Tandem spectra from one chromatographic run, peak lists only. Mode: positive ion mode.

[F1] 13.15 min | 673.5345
360.2362:6%
328.2652:11%
304.2295:21%
286.2188:15%
149.0449:3%
117.0731:40%
93.0370:26%
76.0261:2%
75.0266:100%

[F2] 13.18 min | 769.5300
769.5344:100%
725.5471:2%
541.3355:1%
540.3310:11%

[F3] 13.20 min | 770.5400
770.5373:100%
727.4880:1%
725.5474:3%
541.3351:7%
540.3321:17%
360.2362:40%
328.2668:5%
304.2311:4%
286.2211:1%
167.0554:4%
149.0448:6%
117.0731:1%
113.9319:1%

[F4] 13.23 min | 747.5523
360.2370:5%
328.2650:13%
304.2294:25%
286.2188:14%
225.0424:4%
223.0631:10%
117.0730:43%
93.0369:29%
75.0266:100%

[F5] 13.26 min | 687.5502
342.2812:3%
328.2654:6%
318.2440:9%
304.2297:15%
300.2336:2%
286.2198:6%
167.0548:3%
117.0730:39%
93.0369:27%
75.0266:100%
73.0474:2%

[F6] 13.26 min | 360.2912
357.1139:16%
335.1068:17%
318.2423:52%
230.7962:15%
167.0549:75%
159.9373:18%
149.0450:100%
93.0372:19%
78.0936:12%
75.0264:86%
72.9179:14%
67.9357:15%
50.0012:11%

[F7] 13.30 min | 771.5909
709.0045:2%
361.2402:13%
360.2372:100%
328.2663:7%
304.2289:11%
286.2202:7%
167.0547:14%
149.0445:30%
117.0731:6%
93.0371:6%
75.0266:19%

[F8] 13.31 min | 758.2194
711.1683:6%
455.7480:6%
415.0363:10%
359.0272:53%
355.0677:10%
344.9750:11%
341.0191:25%
300.0613:6%
299.0607:100%
285.0095:10%
281.0493:45%
239.0951:29%
227.0210:9%
225.0435:25%
221.0836:36%
195.0449:5%
167.0555:30%
149.0447:59%
91.0576:18%
75.0266:11%
73.0474:51%

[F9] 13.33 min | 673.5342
360.2373:7%
328.2653:11%
305.2333:3%
304.2292:22%
286.2190:13%
117.0731:38%
93.0370:27%
76.0261:3%
75.0266:100%

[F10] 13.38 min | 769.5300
769.5342:100%
727.4846:2%
725.5512:2%
541.3314:2%
540.3312:10%

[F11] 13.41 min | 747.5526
360.2368:6%
328.2648:12%
304.2291:23%
286.2188:14%
225.0424:5%
223.0630:10%
117.0729:43%
93.0369:29%
75.0265:100%

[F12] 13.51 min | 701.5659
415.7307:4%
355.0717:4%
332.2610:8%
304.2292:13%
286.2187:7%
251.9165:3%
117.0728:36%
93.0368:26%
75.0265:100%

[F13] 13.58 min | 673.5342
360.2364:7%
328.2652:12%
304.2292:25%
286.2188:16%
149.0443:3%
117.0729:38%
93.0369:27%
76.0261:2%
75.0265:100%

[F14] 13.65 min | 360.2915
319.2486:8%
318.2445:67%
300.2346:41%
268.2695:5%
244.2261:6%
167.0555:12%
163.0744:6%
149.0445:51%
117.0730:28%
115.8727:6%
93.0370:24%
90.0234:6%
75.0266:100%
68.9954:5%
60.0608:5%

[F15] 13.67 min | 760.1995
429.0837:4%
361.0261:8%
360.0296:15%
359.0264:52%
356.0685:13%
355.0685:100%
344.9764:16%
342.0159:5%
341.0181:19%
301.0595:7%
300.0620:17%
299.0608:88%
286.0104:4%
285.0086:85%
282.0508:4%
281.0506:35%
268.9781:44%
239.0951:6%
227.0225:16%
226.0437:4%
225.0425:39%
224.0643:5%
223.0627:40%
205.7653:3%
167.0554:19%
149.0443:33%
148.8088:3%
117.0727:4%
93.0370:4%
91.0579:33%
90.0232:6%
75.0266:18%
73.0473:87%

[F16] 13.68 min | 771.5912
541.3329:3%
361.2390:10%
360.2365:100%
346.2754:8%
338.3402:5%
329.2683:6%
328.2647:29%
304.2291:11%
286.2183:9%
186.2220:5%
167.0551:16%
149.0445:34%
117.0729:8%
93.0371:4%
75.0266:20%

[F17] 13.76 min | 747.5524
360.2370:5%
328.2650:11%
304.2292:23%
286.2188:15%
225.0423:4%
223.0631:9%
117.0730:43%
93.0369:27%
75.0266:100%

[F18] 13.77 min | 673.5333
360.2365:6%
328.2647:10%
305.2319:3%
304.2293:21%
286.2188:13%
149.0449:2%
117.0730:41%
93.0370:29%
76.0263:2%
75.0266:100%

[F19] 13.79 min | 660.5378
643.8123:8%
604.1978:9%
601.4792:12%
600.4764:54%
407.3026:10%
304.2303:13%
241.8776:7%
171.0133:91%
155.0186:7%
153.0028:92%
117.0733:32%
93.0370:29%
81.0639:6%
75.0266:100%
52.9843:5%

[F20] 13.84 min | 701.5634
388.2696:3%
356.2976:3%
332.2594:12%
328.2664:7%
314.2503:6%
304.2299:13%
286.2201:6%
117.0730:34%
93.0370:29%
75.0266:100%

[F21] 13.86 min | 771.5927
361.2389:11%
360.2367:100%
328.2651:9%
304.2294:9%
286.2192:7%
167.0550:15%
149.0446:33%
117.0731:7%
93.0370:5%
75.0266:19%

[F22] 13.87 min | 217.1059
217.1049:100%
173.0807:52%
155.0698:53%
129.0699:3%
111.1172:15%
111.0442:31%
101.0602:5%
89.0600:4%
83.0497:5%
73.9259:3%
69.0705:31%
57.0705:4%
55.0549:4%
51.9579:3%

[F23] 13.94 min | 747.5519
360.2370:6%
328.2650:12%
305.2319:2%
304.2292:24%
286.2188:15%
225.0423:4%
223.0631:9%
117.0730:44%
93.0369:28%
75.0266:100%

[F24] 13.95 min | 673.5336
360.2366:6%
328.2651:10%
304.2291:22%
286.2189:13%
149.0446:2%
117.0730:40%
93.0369:27%
75.0266:100%

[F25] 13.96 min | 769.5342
769.5345:100%
747.6407:8%
740.3728:8%
541.3354:9%
540.3309:72%
423.5212:8%
311.2197:7%
308.8038:7%
117.0733:9%
77.0236:6%
75.0266:28%
65.9682:6%

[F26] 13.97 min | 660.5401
647.9787:8%
601.4826:10%
600.4804:65%
407.2977:13%
401.4579:9%
208.1703:7%
171.0137:100%
163.0782:7%
155.0188:10%
153.0033:92%
137.0086:8%
117.0731:30%
93.0368:29%
75.0267:82%
74.9913:6%

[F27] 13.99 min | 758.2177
647.4796:7%
544.5184:8%
415.0330:8%
388.3221:6%
360.0259:9%
359.0274:67%
355.0721:9%
348.0653:7%
344.9770:10%
341.0168:27%
299.0607:100%
291.6794:7%
285.0093:12%
282.0526:8%
281.0524:41%
239.0953:28%
230.0313:6%
227.1281:7%
227.0217:10%
225.0434:36%
221.0843:25%
167.0554:32%
149.0450:59%
117.0732:12%
109.1018:6%
93.0372:13%
91.0577:14%
75.0266:69%
73.0472:62%
57.9716:5%

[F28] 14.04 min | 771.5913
541.3336:2%
361.2390:12%
360.2365:100%
328.2654:7%
304.2290:12%
286.2188:9%
167.0550:17%
151.0235:2%
149.0445:35%
117.0729:7%
93.0370:4%
75.0266:19%

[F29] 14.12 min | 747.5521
360.2366:5%
328.2648:12%
304.2290:26%
286.2186:13%
225.0422:4%
223.0631:9%
117.0729:46%
93.0369:29%
75.0265:100%

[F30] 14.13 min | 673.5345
360.2364:6%
328.2646:12%
305.2328:2%
304.2291:24%
286.2189:14%
149.0445:3%
117.0730:40%
93.0369:28%
75.0266:100%

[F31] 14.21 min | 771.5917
361.2392:14%
360.2372:100%
328.2662:10%
304.2268:9%
286.2183:3%
277.2303:3%
235.9277:3%
203.0298:2%
167.0543:17%
164.9532:3%
149.0447:27%
148.8155:3%
132.0389:2%
117.0732:3%
115.8633:3%
111.0803:2%
93.0371:4%
75.0266:18%

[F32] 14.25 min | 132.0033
118.9676:2%
117.9595:36%
116.9731:5%
115.9641:89%
113.9637:7%
106.0148:2%
100.9569:2%
100.0143:4%
98.9617:6%
98.0075:21%
97.0098:49%
89.0023:38%
88.0046:100%
78.9994:5%
73.0654:2%
72.9377:7%

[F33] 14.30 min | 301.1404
301.1386:6%
278.8727:7%
255.8813:26%
254.8880:39%
242.1653:6%
237.9079:41%
237.8713:5%
236.9195:6%
236.8769:73%
224.8981:47%
219.8981:22%
218.8666:35%
208.8826:33%
206.8874:100%
202.0680:5%
188.8770:8%
169.0769:5%
141.9586:9%

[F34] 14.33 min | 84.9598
72.0248:41%
67.0547:82%
67.0171:100%

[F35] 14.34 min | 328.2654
305.2327:3%
304.2291:14%
286.2186:12%
282.8823:11%
264.8720:48%
263.8753:5%
254.8872:11%
246.8615:30%
236.8772:28%
226.8927:7%
218.8667:11%
208.8824:17%
190.8724:3%
117.0729:20%
98.9843:18%
93.0368:31%
76.0261:3%
75.0265:100%

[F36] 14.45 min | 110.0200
97.0097:4%
96.0096:15%
90.9480:8%
88.0045:7%
87.0044:100%
77.9992:8%
72.9376:20%
69.0705:3%

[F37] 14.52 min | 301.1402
301.1415:7%
296.9962:3%
278.8712:6%
255.9191:4%
255.8833:8%
254.8881:34%
253.8809:3%
250.8926:5%
237.9084:22%
237.8855:3%
236.8774:100%
233.0925:3%
232.8823:4%
226.8939:18%
224.8978:43%
219.8971:15%
218.8659:34%
213.7502:3%
208.8825:40%
206.8874:84%
198.8913:3%
197.8918:3%
188.8775:16%
148.1586:3%
92.8997:3%
83.9136:3%
62.0206:2%
52.0749:2%

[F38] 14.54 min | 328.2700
304.2294:18%
286.2186:10%
282.8827:26%
264.8722:100%
263.8756:6%
254.8881:11%
246.8617:61%
236.8772:31%
226.8936:7%
218.8670:13%
208.8823:13%
190.8722:3%
117.0730:24%
98.9844:32%
93.0369:26%
75.0266:81%

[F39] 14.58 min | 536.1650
388.9679:5%
344.9753:24%
324.9963:5%
300.0611:19%
299.0606:100%
281.0507:36%
279.2824:6%
239.0961:7%
223.0641:7%
219.2139:6%
167.0554:19%
165.2105:4%
149.0447:42%
113.9352:5%
108.9527:4%
91.0578:8%
90.0252:4%
73.0473:23%

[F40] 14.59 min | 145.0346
126.9718:11%
126.9555:2%
122.0191:100%
121.9660:25%
104.0087:27%
103.9557:29%
97.0076:4%
85.9458:8%
81.0701:4%
78.9973:4%
62.9296:6%

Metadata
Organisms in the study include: Bacteria, Fungi
Instrument: Q Exactive Plus
Setting: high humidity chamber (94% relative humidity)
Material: building material coupon swab
Project: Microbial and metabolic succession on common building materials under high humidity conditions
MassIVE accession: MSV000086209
